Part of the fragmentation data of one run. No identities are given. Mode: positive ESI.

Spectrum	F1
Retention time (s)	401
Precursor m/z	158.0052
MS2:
78.9988  12
97.0095  40
106.9938  24
112.1138  4
120.0255  4
125.0045  100
130.0099  5
148.0205  13
$$$$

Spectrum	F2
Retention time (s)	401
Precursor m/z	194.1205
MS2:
58.0667  19
82.9349  2
107.0509  7
108.9627  1
109.9603  2
125.9661  1
129.9811  1
135.0460  66
138.0680  5
141.9725  7
149.0619  3
170.9753  7
176.0727  1
194.1202  100
$$$$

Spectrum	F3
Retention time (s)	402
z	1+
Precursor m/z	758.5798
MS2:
60.0824  9
71.0746  4
86.0983  40
98.9861  3
104.1089  3
125.0018  25
184.0760  100
758.5789  65
$$$$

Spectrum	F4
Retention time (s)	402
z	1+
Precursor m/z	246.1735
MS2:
69.0716  14
81.0717  12
109.1031  100
123.1188  22
127.1137  54
142.1612  27
173.1198  15
176.9747  13
179.1090  31
197.1200  79
200.1497  12
211.1355  29
228.1259  11
229.1289  29
$$$$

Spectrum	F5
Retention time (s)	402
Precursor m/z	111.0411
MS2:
56.9664  4
68.0512  7
78.0003  3
79.0004  3
82.0543  4
83.0621  11
87.0059  33
88.0061  100
89.0037  3
96.0112  5
97.0114  86
99.0155  13
100.0132  5
106.0168  8
$$$$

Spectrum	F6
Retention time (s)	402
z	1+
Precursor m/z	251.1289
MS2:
57.0713  4
59.0506  10
60.0405  3
67.0559  6
69.0716  3
85.0303  3
91.0556  3
95.0873  8
109.1035  3
141.0252  3
151.9856  3
183.1754  3
209.1207  14
251.1286  100
$$$$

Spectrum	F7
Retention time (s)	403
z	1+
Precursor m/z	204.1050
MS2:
55.0195  3
130.0670  18
144.0828  13
158.0986  8
168.0830  13
186.0940  100
204.1048  25
$$$$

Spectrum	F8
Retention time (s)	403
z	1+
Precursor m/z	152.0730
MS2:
79.0009  2
88.0061  26
92.0515  2
93.0353  2
97.0114  24
100.0161  3
106.0166  2
110.0619  89
111.0221  17
111.0457  5
115.9660  5
133.9763  4
134.0619  3
152.0728  100
$$$$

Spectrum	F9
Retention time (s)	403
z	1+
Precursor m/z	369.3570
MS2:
67.0559  9
69.0716  8
81.0716  20
83.0873  8
93.0717  9
95.0873  18
105.0717  9
109.1030  19
119.0875  8
133.1030  9
135.1189  14
147.1190  25
161.1349  18
369.3565  100
$$$$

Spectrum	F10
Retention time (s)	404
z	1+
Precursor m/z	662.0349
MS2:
58.0668  86
72.0825  15
73.0903  4
86.0982  21
100.1139  19
644.0236  3
662.0344  100
$$$$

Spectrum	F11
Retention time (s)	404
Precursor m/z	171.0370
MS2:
55.0558  10
72.0461  55
78.9987  13
83.0873  13
89.0727  65
89.9416  4
97.0094  79
120.0254  39
125.9628  5
130.0097  39
130.9683  7
148.0204  100
148.9790  21
171.0369  8
$$$$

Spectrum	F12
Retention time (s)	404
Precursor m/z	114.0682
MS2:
55.0557  1
68.0512  11
70.0668  2
72.0459  2
72.0824  1
72.9389  6
79.0560  1
83.0875  1
86.0618  2
86.0731  9
90.9495  2
91.0028  3
104.0837  2
114.0681  100
$$$$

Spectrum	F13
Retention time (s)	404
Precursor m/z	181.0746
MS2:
70.9436  4
93.0718  2
96.0575  2
111.9704  6
116.9739  10
123.0823  2
124.0525  25
129.9809  3
137.0842  3
139.9899  5
142.0630  7
148.9637  2
157.9764  2
181.0745  100
$$$$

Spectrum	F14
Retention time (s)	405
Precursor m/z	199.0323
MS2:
55.9361  4
74.0981  19
78.9987  8
97.0094  23
100.0774  5
106.9938  42
125.0044  100
128.9527  7
130.0098  5
146.9635  6
148.0204  10
158.0050  41
158.9632  4
176.0158  38
$$$$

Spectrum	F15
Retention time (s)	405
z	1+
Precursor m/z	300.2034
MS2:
67.0558  23
69.0716  16
79.0559  46
81.0716  31
93.0717  59
95.0872  23
107.0874  39
121.1032  32
123.1186  14
163.1504  84
205.1615  12
223.1724  16
283.1764  100
300.2027  32
$$$$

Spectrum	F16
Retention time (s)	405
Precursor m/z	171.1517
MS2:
55.0558  13
72.0461  62
78.9987  19
83.0872  18
89.0727  66
89.9416  9
97.0094  87
120.0254  50
125.9627  9
130.0098  42
130.9682  11
148.0204  99
148.9790  38
171.1515  100
$$$$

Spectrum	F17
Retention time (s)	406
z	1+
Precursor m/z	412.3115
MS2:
95.0872  6
119.0874  8
125.0075  7
159.1191  10
171.1192  11
185.1348  7
199.1510  7
213.1659  11
281.2302  7
323.2400  10
341.2520  100
359.2628  63
377.2735  23
412.3119  43
$$$$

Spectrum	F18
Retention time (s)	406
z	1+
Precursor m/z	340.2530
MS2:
57.0351  3
60.0824  12
67.0560  3
69.0716  2
81.0717  6
85.0302  100
95.0874  7
137.1342  3
144.1038  3
161.1344  2
340.2527  82
$$$$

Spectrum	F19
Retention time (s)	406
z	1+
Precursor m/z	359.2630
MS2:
95.0873  7
105.0716  6
107.0873  8
119.0875  6
159.1190  9
171.1190  15
185.1356  7
199.1514  9
213.1306  10
213.1669  8
281.2298  10
323.2413  13
341.2520  100
359.2625  57
$$$$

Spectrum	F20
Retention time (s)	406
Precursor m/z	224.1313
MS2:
55.0558  22
79.0559  39
93.0717  63
113.9655  18
121.1031  30
131.0874  18
149.0982  15
153.9615  17
155.9768  77
159.9713  24
177.9588  55
178.1248  26
200.9750  100
224.1310  56
$$$$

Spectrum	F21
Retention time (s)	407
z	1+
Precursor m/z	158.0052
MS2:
55.9360  2
78.9987  11
97.0095  40
106.9938  26
112.0776  2
112.1138  4
120.0256  4
125.0045  100
130.0099  5
130.0670  2
148.0205  13
158.0053  2
$$$$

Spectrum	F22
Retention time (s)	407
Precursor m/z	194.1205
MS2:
58.0668  20
59.0746  2
82.9350  2
93.0717  2
107.0510  8
135.0460  65
138.0678  4
139.0770  3
141.9723  5
149.0618  2
167.0725  10
170.9754  7
176.0731  2
194.1203  100
$$$$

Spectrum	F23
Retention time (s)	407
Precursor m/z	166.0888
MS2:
83.9314  3
84.9614  8
103.0561  5
120.0827  100
131.0509  3
142.9690  20
166.0882  11
$$$$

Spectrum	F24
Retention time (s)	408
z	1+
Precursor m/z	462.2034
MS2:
139.0409  3
153.0566  6
209.1200  100
251.1311  34
269.1418  39
$$$$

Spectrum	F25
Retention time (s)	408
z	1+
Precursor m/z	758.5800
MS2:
60.0824  9
71.0746  4
86.0982  38
98.9861  3
104.1087  2
125.0017  24
184.0759  100
758.5789  61
$$$$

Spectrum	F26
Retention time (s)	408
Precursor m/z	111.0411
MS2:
55.0558  3
68.0511  7
78.0003  4
79.0007  4
82.0543  4
83.0622  8
87.0058  32
88.0060  100
89.0037  4
96.0113  6
97.0114  94
99.0156  9
100.0132  5
106.0167  8
$$$$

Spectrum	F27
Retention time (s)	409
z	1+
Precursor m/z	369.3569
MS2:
67.0559  10
69.0716  8
81.0716  17
83.0873  9
93.0716  10
95.0874  22
107.0874  9
109.1030  17
119.0873  8
133.1030  9
135.1188  13
147.1188  26
161.1347  17
369.3564  100
$$$$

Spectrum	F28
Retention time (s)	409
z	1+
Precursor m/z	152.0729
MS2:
79.0005  3
88.0060  30
92.0513  2
93.0352  2
97.0114  22
100.0162  3
110.0619  87
111.0221  19
111.0460  3
115.9658  5
133.9767  3
134.0618  3
138.9819  2
152.0727  100
$$$$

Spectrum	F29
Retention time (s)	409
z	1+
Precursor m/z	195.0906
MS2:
79.0560  2
81.0352  2
89.0615  4
93.0719  3
109.9605  4
110.0733  6
113.9653  3
131.9759  2
135.0461  2
136.0492  4
138.0681  39
139.0775  6
167.0726  16
195.0905  100
$$$$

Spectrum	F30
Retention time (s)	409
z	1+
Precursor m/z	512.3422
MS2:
60.0825  6
71.0746  2
86.0982  31
104.1087  3
125.0017  19
184.0759  100
414.3075  2
512.3414  69
$$$$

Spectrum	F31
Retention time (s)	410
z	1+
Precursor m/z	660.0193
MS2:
58.0668  77
72.0825  15
73.0904  3
86.0982  19
100.1139  18
372.8258  3
398.8430  4
660.0187  100
$$$$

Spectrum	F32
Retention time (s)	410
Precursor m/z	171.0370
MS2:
55.0558  11
72.0461  48
78.9988  16
83.0873  15
89.0728  62
97.0094  90
107.9522  5
120.0255  43
125.9632  5
130.0098  37
130.9682  5
148.0205  100
148.9792  19
171.0368  9
$$$$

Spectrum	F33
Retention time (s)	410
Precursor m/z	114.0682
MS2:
58.0667  2
68.0512  12
69.0715  2
70.0667  2
72.0460  3
72.9388  8
79.0560  2
86.0617  2
86.0730  12
90.9494  3
91.0028  6
96.9500  2
104.0836  3
114.0681  100
$$$$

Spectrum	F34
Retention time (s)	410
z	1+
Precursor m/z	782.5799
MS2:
60.0824  9
71.0746  5
86.0982  40
98.9860  3
104.1088  3
125.0017  26
146.9837  5
184.0759  100
782.5783  77
$$$$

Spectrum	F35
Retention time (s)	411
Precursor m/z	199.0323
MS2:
55.9360  5
74.0981  18
78.9987  10
97.0094  20
100.0776  5
106.9938  38
125.0044  100
128.9525  6
130.0099  5
146.9633  7
148.0206  10
158.0050  42
158.9636  3
176.0159  36
$$$$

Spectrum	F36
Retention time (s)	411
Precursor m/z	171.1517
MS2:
55.0558  11
72.0461  65
78.9987  17
83.0873  15
89.0728  62
97.0095  84
107.9523  9
120.0256  48
125.9631  9
130.0099  40
130.9684  11
148.0205  100
148.9791  34
171.1515  92
$$$$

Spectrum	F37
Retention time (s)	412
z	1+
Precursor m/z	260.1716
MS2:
55.0195  15
55.0558  4
69.0716  27
83.0874  7
93.0720  3
97.0666  4
98.0619  24
107.0874  3
108.0496  11
135.1191  4
153.1295  13
196.1724  100
242.1614  3
260.1712  14
$$$$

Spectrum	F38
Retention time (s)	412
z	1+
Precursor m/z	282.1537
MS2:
70.0673  2
96.9490  3
100.0287  2
134.0984  3
188.1673  3
188.8386  2
218.1553  12
258.9742  3
259.1149  2
282.1537  100
$$$$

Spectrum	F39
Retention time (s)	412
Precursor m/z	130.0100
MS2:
56.0510  3
60.9882  4
67.0559  2
70.0667  3
71.0508  2
78.9988  10
84.0462  47
84.0826  84
85.0086  8
85.0665  3
97.0095  100
102.0933  2
112.0776  3
120.0255  36
$$$$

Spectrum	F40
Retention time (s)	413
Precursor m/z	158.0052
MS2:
55.9359  2
78.9988  12
97.0095  42
106.9938  26
112.0775  2
112.1139  3
120.0255  5
125.0045  100
130.0099  5
148.0206  12
158.0049  2
$$$$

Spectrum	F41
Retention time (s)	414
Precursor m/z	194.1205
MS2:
58.0668  17
82.9350  2
107.0511  7
109.9603  2
111.9700  2
135.0460  66
138.0676  4
141.9724  7
149.0615  2
170.9751  6
194.1202  100
$$$$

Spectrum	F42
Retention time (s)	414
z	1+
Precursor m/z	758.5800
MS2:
60.0824  9
71.0747  4
86.0982  37
98.9860  3
104.1090  3
125.0017  24
184.0759  100
758.5790  59
$$$$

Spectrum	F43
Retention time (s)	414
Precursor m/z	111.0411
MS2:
55.0558  3
68.0511  6
79.0008  5
82.0543  4
83.0511  2
83.0622  7
87.0059  34
88.0060  100
93.0717  3
96.0111  6
97.0114  88
99.0155  13
100.0134  4
106.0167  7
$$$$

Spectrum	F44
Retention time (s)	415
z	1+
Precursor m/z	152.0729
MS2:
79.0008  2
88.0061  31
97.0114  30
100.0159  4
106.0167  2
110.0620  89
111.0222  21
111.0459  3
115.9661  6
120.0275  2
133.9767  4
134.0620  3
138.9818  2
152.0728  100
$$$$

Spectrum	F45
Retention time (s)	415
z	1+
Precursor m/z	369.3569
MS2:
67.0560  8
81.0717  15
83.0874  7
93.0718  8
95.0873  19
105.0717  10
107.0875  7
109.1030  16
119.0875  7
121.1031  7
135.1185  12
147.1188  20
161.1346  14
369.3565  100
$$$$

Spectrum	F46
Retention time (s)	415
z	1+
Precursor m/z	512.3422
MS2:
60.0824  13
71.0747  4
86.0982  40
104.1089  72
125.0018  21
184.0759  83
494.3304  3
512.3417  100
$$$$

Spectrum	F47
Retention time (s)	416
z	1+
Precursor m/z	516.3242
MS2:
67.0559  25
79.0559  24
81.0716  51
93.0717  66
95.0874  50
105.0718  40
107.0873  58
109.1034  30
119.0876  37
121.1031  28
135.1189  35
147.1189  26
269.2300  100
287.2406  87
$$$$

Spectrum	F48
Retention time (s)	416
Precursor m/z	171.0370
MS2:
55.0558  11
72.0461  57
78.9987  12
83.0873  15
89.0727  65
93.0382  5
97.0094  76
120.0255  43
125.9629  5
130.0098  35
130.9680  8
148.0205  100
148.9791  18
171.0369  10
$$$$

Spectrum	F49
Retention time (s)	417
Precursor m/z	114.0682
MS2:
68.0511  12
69.0713  2
71.0306  1
72.0460  2
72.9389  6
86.0618  2
86.0730  11
90.9494  2
91.0028  5
96.0824  1
96.9492  6
100.0078  1
104.0837  3
114.0680  100
$$$$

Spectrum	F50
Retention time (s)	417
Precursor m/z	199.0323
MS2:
55.9360  5
74.0981  17
78.9988  8
97.0094  22
100.0775  5
106.9938  38
125.0044  100
128.9526  8
130.0097  5
146.9632  7
148.0204  9
158.0050  42
158.9636  4
176.0158  39
$$$$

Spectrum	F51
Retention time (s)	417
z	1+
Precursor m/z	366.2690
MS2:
55.0559  3
57.0351  3
60.0824  14
67.0559  8
79.0560  5
81.0716  8
85.0302  95
93.0716  6
95.0872  8
107.0874  4
109.1029  3
121.1031  5
144.1038  4
366.2686  100
$$$$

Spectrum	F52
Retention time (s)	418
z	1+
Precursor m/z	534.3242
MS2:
55.9360  2
60.0824  3
69.0715  2
71.0746  3
83.0873  2
86.0982  16
104.1088  63
146.9837  18
222.0367  2
237.2240  2
351.2549  8
475.2491  24
516.1146  7
534.3237  100
$$$$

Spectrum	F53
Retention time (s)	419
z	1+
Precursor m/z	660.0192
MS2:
58.0667  69
72.0825  14
73.0903  3
86.0982  17
100.1139  20
372.8247  2
398.8421  4
660.0186  100
$$$$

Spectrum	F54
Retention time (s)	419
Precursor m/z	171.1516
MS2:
55.0558  11
72.0461  60
78.9987  16
83.0872  17
89.0727  67
97.0094  81
120.0254  45
125.9631  7
130.0098  30
130.9681  11
137.0379  7
148.0204  96
148.9791  33
171.1514  100
$$$$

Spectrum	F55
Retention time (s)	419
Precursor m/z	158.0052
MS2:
55.9360  2
70.0668  2
78.9987  11
97.0094  40
106.9938  23
112.0772  3
112.1140  6
120.0255  4
125.0044  100
130.0100  5
130.0671  3
148.0205  13
158.0044  2
$$$$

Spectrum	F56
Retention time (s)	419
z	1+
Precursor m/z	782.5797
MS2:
56.0511  2
60.0824  9
71.0747  5
86.0982  47
95.0872  2
98.9862  3
104.1086  3
125.0017  28
146.9838  9
184.0759  100
782.5781  83
$$$$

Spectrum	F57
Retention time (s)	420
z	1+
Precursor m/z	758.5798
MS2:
60.0824  9
71.0746  4
86.0982  40
98.9860  3
104.1089  3
125.0017  25
184.0759  100
758.5787  61
$$$$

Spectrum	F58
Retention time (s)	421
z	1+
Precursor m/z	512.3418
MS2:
60.0824  13
71.0747  4
86.0982  40
104.1088  73
125.0017  18
184.0759  83
494.3297  4
512.3414  100
$$$$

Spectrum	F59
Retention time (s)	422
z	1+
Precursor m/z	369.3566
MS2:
67.0559  8
69.0715  10
81.0717  22
83.0874  8
93.0717  9
95.0874  21
105.0718  11
107.0873  8
109.1030  18
119.0874  8
135.1186  15
147.1188  22
161.1347  18
369.3564  100
$$$$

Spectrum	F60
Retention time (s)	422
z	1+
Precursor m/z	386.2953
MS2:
55.0558  3
60.0824  12
67.0559  5
69.0716  2
81.0716  5
83.0872  3
85.0302  97
95.0873  6
103.0410  2
109.1031  4
144.1040  4
145.0517  2
165.1661  2
386.2950  100
$$$$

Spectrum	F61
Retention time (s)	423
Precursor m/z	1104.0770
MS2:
56.0511  16
70.0669  63
72.0825  42
74.0617  13
84.0462  49
84.0826  100
86.0982  37
91.0560  18
101.0728  14
120.0827  69
129.1042  64
130.0519  15
136.0777  46
147.0786  16
$$$$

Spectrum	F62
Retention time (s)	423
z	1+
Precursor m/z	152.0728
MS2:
79.0008  2
88.0061  34
92.0514  2
97.0114  28
100.0157  2
106.0168  2
110.0620  86
111.0222  21
111.0461  3
115.9660  6
133.9767  4
134.0620  3
138.9819  3
152.0728  100
$$$$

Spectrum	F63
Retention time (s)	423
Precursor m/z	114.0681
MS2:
68.0512  10
69.0715  1
72.0462  2
72.0824  1
72.9388  7
83.0874  1
86.0618  2
86.0731  10
90.9494  3
91.0028  5
96.0824  1
104.0836  3
108.9600  1
114.0681  100
$$$$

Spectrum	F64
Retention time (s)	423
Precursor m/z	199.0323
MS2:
55.9360  5
74.0981  18
78.9987  9
97.0094  22
100.0775  5
106.9938  40
125.0044  100
128.9527  10
130.0099  6
146.9633  10
148.0205  10
158.0050  44
158.9635  6
176.0159  38
$$$$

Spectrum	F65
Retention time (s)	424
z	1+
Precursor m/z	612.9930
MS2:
245.0863  4
260.1106  3
273.0818  6
288.1057  63
414.0041  5
541.9180  100
612.9923  34
$$$$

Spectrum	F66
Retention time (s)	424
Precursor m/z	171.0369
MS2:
55.0558  10
72.0461  49
78.9987  16
83.0872  14
84.0460  5
89.0727  59
97.0094  85
120.0254  45
130.0098  37
130.9682  6
143.0416  4
148.0205  100
148.9790  19
171.0363  9
$$$$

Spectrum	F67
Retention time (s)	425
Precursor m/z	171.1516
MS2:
55.0558  11
72.0461  57
78.9988  17
83.0872  16
89.0727  66
89.9418  8
97.0094  93
120.0255  51
125.9629  10
130.0098  40
130.9683  13
148.0205  100
148.9790  41
171.1515  100
$$$$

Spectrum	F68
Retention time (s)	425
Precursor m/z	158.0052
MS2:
55.9360  3
78.9988  11
97.0095  42
106.9938  25
112.1140  4
120.0255  5
125.0045  100
130.0097  5
146.9634  2
148.0205  14
158.0049  2
$$$$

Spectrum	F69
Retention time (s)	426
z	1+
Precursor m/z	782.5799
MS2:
60.0824  10
71.0746  4
86.0982  45
98.9860  3
104.1087  2
125.0018  26
146.9836  6
184.0759  100
782.5786  78
$$$$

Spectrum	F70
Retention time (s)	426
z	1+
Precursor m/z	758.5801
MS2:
60.0824  9
71.0747  4
86.0982  41
98.9859  3
104.1089  3
125.0017  25
184.0759  100
758.5789  64
$$$$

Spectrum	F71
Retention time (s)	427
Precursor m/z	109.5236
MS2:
78.0004  7
86.0082  6
87.0059  100
96.0112  12
$$$$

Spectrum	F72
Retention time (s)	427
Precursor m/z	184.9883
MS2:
84.9614  27
98.0619  10
114.9581  60
115.9659  33
116.9739  100
117.9816  32
125.1092  20
126.0934  64
132.9686  66
133.9765  23
139.9897  14
143.1199  14
148.9634  12
161.9721  31
$$$$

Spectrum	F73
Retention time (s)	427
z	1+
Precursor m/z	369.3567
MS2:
67.0559  9
69.0716  8
81.0717  19
83.0873  11
93.0717  10
95.0874  19
105.0718  10
107.0873  10
109.1030  18
119.0875  8
135.1188  14
147.1189  22
161.1348  15
369.3564  100
$$$$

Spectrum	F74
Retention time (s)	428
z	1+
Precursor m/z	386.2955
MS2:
55.0559  8
60.0824  12
67.0559  16
81.0717  16
83.0873  12
85.0302  18
95.0874  41
97.1030  4
109.1031  27
123.1189  6
144.1042  3
165.1661  7
183.1770  7
386.2950  100
$$$$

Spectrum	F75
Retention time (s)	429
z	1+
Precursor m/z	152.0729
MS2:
69.9954  2
79.0006  3
88.0061  38
97.0115  35
100.0166  3
106.0169  3
110.0620  91
111.0222  26
111.0459  3
115.9659  8
133.9763  5
134.0620  3
138.9818  3
152.0728  100
$$$$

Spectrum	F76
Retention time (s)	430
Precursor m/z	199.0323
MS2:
55.9360  4
74.0982  22
78.9988  8
97.0095  23
100.0775  6
106.9938  35
125.0045  100
128.9527  6
130.0099  6
146.9635  6
148.0205  11
158.0051  45
158.9635  4
176.0159  38
$$$$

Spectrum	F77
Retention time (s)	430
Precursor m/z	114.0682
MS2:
58.0669  1
68.0512  13
69.0717  1
70.0666  2
72.0460  1
72.0825  1
72.9389  9
86.0624  2
86.0730  10
90.9496  4
91.0029  3
96.9510  2
104.0837  3
114.0681  100
$$$$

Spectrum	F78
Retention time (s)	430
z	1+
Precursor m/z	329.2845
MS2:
57.0715  3
84.0826  100
129.1045  2
130.0882  11
147.1150  4
266.2509  7
329.2845  51
$$$$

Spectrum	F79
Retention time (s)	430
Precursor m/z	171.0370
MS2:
55.0558  11
72.0461  58
78.9988  14
83.0873  13
89.0728  67
96.9506  7
97.0095  86
120.0256  45
125.9629  4
130.0098  37
130.0518  5
148.0205  100
148.9792  17
171.0367  9
$$$$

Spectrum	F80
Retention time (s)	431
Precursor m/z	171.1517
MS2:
55.0558  10
72.0462  49
78.9988  16
83.0874  17
89.0728  61
97.0095  83
107.9523  9
120.0256  45
125.9628  10
130.0099  38
130.9685  10
148.0206  100
148.9792  39
171.1516  88
$$$$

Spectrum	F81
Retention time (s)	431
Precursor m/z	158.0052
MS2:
55.9361  3
78.9988  11
96.9506  3
97.0095  43
106.9939  25
112.0775  3
112.1140  4
120.0256  4
125.0045  100
130.0099  5
130.0671  2
148.0206  15
158.0054  2
$$$$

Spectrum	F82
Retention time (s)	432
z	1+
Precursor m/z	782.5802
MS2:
60.0824  8
71.0747  5
86.0982  42
98.9859  4
104.1088  3
125.0017  27
146.9839  4
184.0759  100
782.5784  73
$$$$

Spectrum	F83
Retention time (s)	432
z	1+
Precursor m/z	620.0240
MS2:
58.0668  20
72.0825  48
91.0564  2
131.0513  1
159.0465  2
201.0940  3
203.1095  4
337.1706  1
620.0236  100
$$$$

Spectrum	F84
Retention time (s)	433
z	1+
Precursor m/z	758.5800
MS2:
60.0824  8
71.0747  4
86.0982  41
98.9860  3
104.1089  2
125.0018  24
184.0760  100
758.5791  62
$$$$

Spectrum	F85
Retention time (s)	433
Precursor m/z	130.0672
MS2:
56.0510  2
57.0714  2
60.9880  2
78.9988  6
84.0462  25
84.0826  39
85.0085  4
85.0665  2
97.0094  51
103.0560  2
108.0244  1
120.0255  19
125.0048  1
130.0670  100
$$$$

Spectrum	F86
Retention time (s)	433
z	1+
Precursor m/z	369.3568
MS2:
67.0560  7
69.0716  8
81.0716  18
93.0717  9
95.0874  16
105.0718  10
107.0874  9
109.1030  17
119.0872  8
135.1187  12
147.1188  21
161.1346  17
175.1504  7
369.3563  100
$$$$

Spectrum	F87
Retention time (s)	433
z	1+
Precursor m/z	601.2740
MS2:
212.1331  6
225.1052  7
239.1211  4
240.1281  4
243.1161  9
255.1161  4
257.1317  4
271.1477  13
284.1193  3
285.1270  12
299.1429  100
301.1584  12
303.1379  16
601.2733  43
$$$$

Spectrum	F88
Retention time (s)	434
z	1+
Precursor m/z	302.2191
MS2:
55.0558  21
67.0559  43
69.0716  28
81.0716  72
83.0873  25
95.0873  70
109.1030  55
123.1187  18
133.1031  24
165.1661  95
189.1663  62
207.1771  57
285.1920  100
302.2188  32
$$$$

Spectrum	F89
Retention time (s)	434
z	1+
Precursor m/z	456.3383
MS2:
60.0825  14
67.0559  5
79.0559  3
81.0717  6
83.0872  3
85.0302  63
93.0717  5
95.0874  5
107.0873  3
121.1031  8
135.1189  6
144.1039  4
277.2199  6
456.3381  100
$$$$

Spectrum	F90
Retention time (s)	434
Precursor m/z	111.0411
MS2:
68.0512  4
78.0004  6
79.0006  4
82.0544  4
83.0621  8
87.0058  58
88.0060  100
89.0037  4
96.0110  8
97.0113  91
98.0089  3
99.0151  13
100.0134  6
106.0166  6
$$$$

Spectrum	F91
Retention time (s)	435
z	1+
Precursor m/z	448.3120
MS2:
81.0716  5
95.0874  5
107.0873  6
145.1032  23
147.1187  6
149.1344  7
199.1508  6
201.1668  5
213.1667  5
309.2617  25
337.2570  7
355.2677  9
430.2994  5
448.3115  100
$$$$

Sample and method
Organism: Homo sapiens
Study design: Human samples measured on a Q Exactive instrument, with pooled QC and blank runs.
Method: Q Exactive
Data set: data grenoble-08-06-2020-blabla
MassIVE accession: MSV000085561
